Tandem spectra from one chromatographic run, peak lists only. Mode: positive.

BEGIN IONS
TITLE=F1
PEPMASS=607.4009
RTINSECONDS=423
607.401 999
607.854 29
END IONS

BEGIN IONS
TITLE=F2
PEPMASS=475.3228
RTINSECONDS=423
351.127 250
352.132 71
369.139 282
370.145 70
387.150 331
388.157 53
389.146 42
405.160 429
406.162 163
407.160 58
409.144 49
423.174 141
424.175 53
428.180 53
473.338 45
475.322 999
END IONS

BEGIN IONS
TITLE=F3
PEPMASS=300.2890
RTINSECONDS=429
104.071 143
300.289 999
END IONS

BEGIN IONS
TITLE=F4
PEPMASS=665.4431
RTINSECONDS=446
313.207 41
331.212 32
393.160 150
411.171 48
412.179 47
665.444 999
END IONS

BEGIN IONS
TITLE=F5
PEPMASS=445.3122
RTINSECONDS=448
142.937 113
363.245 72
364.251 27
383.151 30
401.172 40
443.203 582
445.313 999
END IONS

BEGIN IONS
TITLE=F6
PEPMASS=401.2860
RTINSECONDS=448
281.247 999
282.249 225
401.286 221
END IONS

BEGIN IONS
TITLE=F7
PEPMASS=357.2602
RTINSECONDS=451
282.278 588
283.281 105
357.260 999
END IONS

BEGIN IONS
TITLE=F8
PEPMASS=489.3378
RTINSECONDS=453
142.938 121
365.141 73
367.278 67
383.157 118
384.154 71
401.166 169
407.272 60
419.176 202
437.188 100
487.229 999
489.337 539
END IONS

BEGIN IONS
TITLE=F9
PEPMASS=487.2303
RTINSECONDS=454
142.938 104
239.148 38
365.144 224
367.278 108
383.154 180
384.157 60
401.162 220
402.170 37
407.270 53
419.174 355
420.183 72
437.184 125
485.341 30
487.229 999
END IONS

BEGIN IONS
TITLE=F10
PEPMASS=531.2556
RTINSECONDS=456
142.938 35
411.307 124
412.310 30
419.174 31
451.295 65
452.300 34
531.257 999
END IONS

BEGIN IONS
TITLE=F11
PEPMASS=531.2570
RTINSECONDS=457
142.937 51
411.308 217
412.302 38
419.174 42
451.300 97
529.377 45
531.256 999
END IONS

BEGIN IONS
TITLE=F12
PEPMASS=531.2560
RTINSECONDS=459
142.937 51
166.091 51
411.304 103
528.872 56
529.379 61
531.256 999
END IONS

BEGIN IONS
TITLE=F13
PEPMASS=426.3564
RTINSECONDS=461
95.086 40
109.101 45
123.116 44
307.262 999
308.265 215
426.357 222
END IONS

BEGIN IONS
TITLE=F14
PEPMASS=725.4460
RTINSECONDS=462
133.087 62
144.075 29
166.087 64
177.115 25
188.104 32
377.208 21
722.452 36
723.480 62
725.447 999
END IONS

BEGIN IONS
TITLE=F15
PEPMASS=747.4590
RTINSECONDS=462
133.087 84
166.087 94
188.101 49
289.153 56
590.356 44
747.458 999
END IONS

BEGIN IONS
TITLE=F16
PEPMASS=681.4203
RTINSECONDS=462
133.085 70
144.074 29
155.099 22
166.091 33
177.113 33
188.103 16
210.118 27
289.164 18
495.259 20
678.404 19
678.921 23
679.458 73
681.421 999
END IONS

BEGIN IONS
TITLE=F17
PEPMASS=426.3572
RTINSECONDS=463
95.086 59
109.100 56
307.262 999
308.265 220
426.356 160
END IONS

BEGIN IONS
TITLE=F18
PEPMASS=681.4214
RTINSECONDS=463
133.087 31
144.077 31
166.087 20
177.111 43
188.100 30
199.096 13
221.132 12
289.161 26
333.190 12
377.209 20
463.252 17
678.412 17
678.924 15
679.457 75
679.904 12
681.420 999
END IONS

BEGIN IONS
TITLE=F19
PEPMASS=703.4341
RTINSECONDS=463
133.087 56
144.075 52
166.090 42
188.102 44
210.112 19
221.138 25
289.163 25
333.189 27
700.405 33
700.936 26
701.388 31
703.435 999
END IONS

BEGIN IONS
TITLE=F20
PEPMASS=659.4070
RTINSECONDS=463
102.069 11
133.085 27
144.079 13
166.089 15
177.112 29
188.098 16
233.068 15
289.163 22
290.164 10
331.174 16
333.191 19
377.212 12
419.223 15
656.396 14
656.893 13
657.376 11
659.407 999
END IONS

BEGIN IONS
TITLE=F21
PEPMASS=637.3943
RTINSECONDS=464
133.088 19
144.077 13
166.092 14
177.111 17
188.105 9
221.140 9
247.210 9
289.157 19
333.185 15
377.205 9
419.227 9
503.358 9
569.262 10
634.390 24
634.891 14
635.433 52
637.394 999
END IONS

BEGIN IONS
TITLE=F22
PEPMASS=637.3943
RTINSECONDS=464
133.086 26
134.091 12
144.076 37
177.113 34
188.099 9
221.143 13
277.092 10
289.161 18
333.183 19
375.201 19
377.214 17
407.210 9
495.242 9
634.383 31
634.884 14
635.428 72
635.859 11
637.394 999
END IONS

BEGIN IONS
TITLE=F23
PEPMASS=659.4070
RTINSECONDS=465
133.086 51
144.075 37
155.184 21
166.088 18
177.109 40
188.099 18
287.245 19
289.162 14
333.186 18
656.397 28
656.916 19
657.358 24
659.408 999
END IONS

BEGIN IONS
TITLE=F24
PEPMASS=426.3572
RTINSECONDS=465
109.102 44
307.262 594
308.266 146
322.309 999
323.311 306
324.313 41
426.357 118
END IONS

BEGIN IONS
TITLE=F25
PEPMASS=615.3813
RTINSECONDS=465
133.087 37
144.075 21
166.087 18
177.113 15
233.079 8
277.097 8
289.163 12
333.185 23
334.189 8
377.217 10
419.221 9
451.228 8
612.377 19
612.878 17
613.373 17
615.382 999
END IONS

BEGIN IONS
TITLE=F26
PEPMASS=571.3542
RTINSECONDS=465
133.085 40
166.093 21
177.112 65
207.056 23
233.066 37
251.081 24
342.160 29
377.205 22
401.258 20
445.283 46
455.338 34
489.309 93
490.311 43
568.834 35
569.265 184
571.353 999
END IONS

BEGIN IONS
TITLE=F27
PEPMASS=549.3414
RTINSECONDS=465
133.086 36
177.113 74
277.089 23
356.358 33
473.342 309
485.341 25
546.828 29
547.380 244
549.340 999
END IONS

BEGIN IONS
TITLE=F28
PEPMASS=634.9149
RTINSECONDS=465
121.065 276
133.085 618
144.076 448
166.090 499
177.112 999
188.103 383
221.137 435
287.156 235
289.159 699
333.186 701
377.212 252
593.365 237
613.334 296
END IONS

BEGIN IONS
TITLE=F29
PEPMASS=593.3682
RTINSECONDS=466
133.086 23
144.076 27
166.087 17
177.113 42
178.116 13
221.135 11
233.071 10
277.096 13
289.159 14
333.190 20
375.197 24
377.216 12
407.210 12
452.231 10
507.280 11
517.369 63
539.273 10
590.362 17
590.857 27
591.404 94
593.367 999
END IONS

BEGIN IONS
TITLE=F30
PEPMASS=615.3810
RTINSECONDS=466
133.088 31
144.075 32
166.089 27
177.112 18
188.103 17
233.065 20
289.156 15
375.189 19
377.214 14
461.271 18
489.309 15
499.359 17
533.341 43
549.337 14
569.316 18
612.375 19
612.879 27
613.292 72
613.373 25
613.849 16
615.381 999
END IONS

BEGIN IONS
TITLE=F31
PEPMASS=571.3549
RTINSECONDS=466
133.085 16
144.073 25
166.091 9
177.112 16
188.101 8
207.051 15
233.067 33
243.173 8
251.082 14
277.098 8
287.150 8
289.155 16
333.186 20
375.196 11
401.256 24
445.276 25
455.329 11
489.309 54
495.260 8
568.346 23
568.844 31
569.263 85
569.347 17
571.355 999
END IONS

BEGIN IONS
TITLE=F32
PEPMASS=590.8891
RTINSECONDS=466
133.086 411
144.075 785
166.088 462
177.110 999
178.112 190
188.101 179
199.093 184
210.114 299
221.141 208
265.162 300
289.160 205
333.188 318
407.206 230
451.229 266
463.243 200
482.251 194
495.250 379
495.382 291
507.277 186
509.272 195
589.388 179
END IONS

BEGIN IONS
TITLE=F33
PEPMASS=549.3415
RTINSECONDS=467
133.086 36
144.077 12
166.087 14
177.116 25
277.096 9
287.147 15
289.161 12
333.189 16
375.195 11
451.360 14
473.342 133
488.437 9
546.833 17
547.379 109
549.342 999
END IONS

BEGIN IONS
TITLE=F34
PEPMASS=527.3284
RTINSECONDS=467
133.085 48
144.076 27
166.092 15
177.112 28
188.100 24
199.091 15
233.069 15
289.161 24
331.173 15
377.208 15
445.279 21
524.316 19
524.824 21
527.328 999
END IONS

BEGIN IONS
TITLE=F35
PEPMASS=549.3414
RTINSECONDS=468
122.065 11
133.086 29
144.077 33
166.090 12
177.113 23
188.104 13
199.093 16
221.134 15
333.187 24
377.210 12
407.196 11
473.342 78
525.294 11
546.329 18
546.836 42
547.380 98
549.341 999
END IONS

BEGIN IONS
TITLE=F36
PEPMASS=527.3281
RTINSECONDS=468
133.086 20
144.076 21
166.089 21
177.110 33
331.179 18
333.188 33
524.325 28
524.818 35
525.245 12
525.810 12
527.329 999
END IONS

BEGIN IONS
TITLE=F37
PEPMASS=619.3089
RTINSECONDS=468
133.086 12
144.077 6
175.096 6
177.111 6
188.105 8
221.139 5
265.099 10
407.212 9
451.226 12
495.255 6
499.356 62
500.365 17
501.358 7
515.352 6
539.351 6
595.336 5
615.876 18
616.388 12
616.884 7
617.375 7
619.308 999
END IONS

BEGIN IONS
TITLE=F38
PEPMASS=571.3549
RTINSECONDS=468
133.087 44
144.076 26
177.110 35
233.065 21
277.096 32
289.163 27
333.192 28
401.264 21
419.223 24
445.280 36
451.233 33
489.309 39
568.339 27
568.845 35
569.266 73
569.819 45
571.354 999
END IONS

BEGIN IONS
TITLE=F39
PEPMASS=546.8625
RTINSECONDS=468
133.085 999
166.088 398
177.110 507
188.106 419
221.129 426
289.160 612
333.188 625
377.206 395
407.202 628
419.221 359
479.249 359
495.270 513
END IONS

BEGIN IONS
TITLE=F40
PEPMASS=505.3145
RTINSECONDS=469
133.086 16
166.089 15
177.110 13
189.042 12
251.081 10
289.149 12
333.189 26
334.191 9
377.209 15
502.310 20
502.806 28
503.352 99
505.316 999
END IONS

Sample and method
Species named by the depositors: Homo sapiens
Acquired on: maXis
Material: child mattress dust
Health: no asthma
Data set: Mattress Dust
Keywords: asthma
